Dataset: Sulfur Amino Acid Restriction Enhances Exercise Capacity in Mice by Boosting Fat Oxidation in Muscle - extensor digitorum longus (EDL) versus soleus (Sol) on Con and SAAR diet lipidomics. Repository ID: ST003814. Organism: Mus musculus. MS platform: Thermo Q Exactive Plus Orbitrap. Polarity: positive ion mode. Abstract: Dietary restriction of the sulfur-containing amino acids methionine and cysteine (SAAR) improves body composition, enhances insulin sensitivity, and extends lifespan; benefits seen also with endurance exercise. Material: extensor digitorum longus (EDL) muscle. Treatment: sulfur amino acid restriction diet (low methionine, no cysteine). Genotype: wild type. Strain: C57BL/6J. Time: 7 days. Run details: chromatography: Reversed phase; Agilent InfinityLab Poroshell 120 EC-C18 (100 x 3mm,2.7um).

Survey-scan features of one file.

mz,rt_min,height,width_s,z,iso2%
549.487,19.89,4.7e5,11,1,-
788.752,19.89,3.7e5,18,-,-
848.770,19.92,6.7e7,10,1,19
930.847,19.92,3.7e6,14,1,-
918.848,19.92,3.2e6,10,1,22
853.724,19.92,1.1e6,10,1,21
810.754,19.96,1.6e6,15,1,17
948.800,19.96,1.3e6,11,1,-
879.739,19.99,2.1e6,10,1,17
575.503,19.99,6.7e5,13,1,-
874.785,20.01,1.0e8,10,1,20
944.863,20.01,4.7e6,10,1,20
924.800,20.01,2.6e6,18,1,-
956.863,20.03,4.1e6,13,1,-
836.770,20.03,2.3e6,14,1,-
921.615,20.06,9.4e5,13,1,13
900.801,20.08,7.1e7,11,1,22
970.879,20.08,2.5e6,10,1,23
601.519,20.08,5.0e5,13,1,-
985.898,20.08,5.0e5,7,1,-
982.879,20.10,2.9e6,8,-,-
928.832,20.10,2.1e6,11,1,-
905.755,20.10,1.6e6,11,1,17
862.785,20.13,2.8e6,13,1,-
950.816,20.13,6.6e5,15,1,-
824.769,20.20,1.1e7,10,1,16
926.816,20.20,3.2e6,11,1,-
888.801,20.20,2.4e6,13,1,-
894.848,20.20,5.9e5,10,1,22
906.847,20.24,1.2e6,11,1,23
551.503,20.24,3.8e5,13,1,-
850.785,20.27,3.4e7,10,1,19
932.863,20.27,2.6e6,13,1,-
920.863,20.27,1.7e6,10,1,22
855.740,20.27,7.6e5,8,1,18
946.879,20.31,2.2e6,10,1,22
881.756,20.31,1.2e6,10,1,17
914.816,20.31,6.8e5,11,1,-
577.519,20.31,6.2e5,11,1,-
876.801,20.34,5.2e7,10,1,21
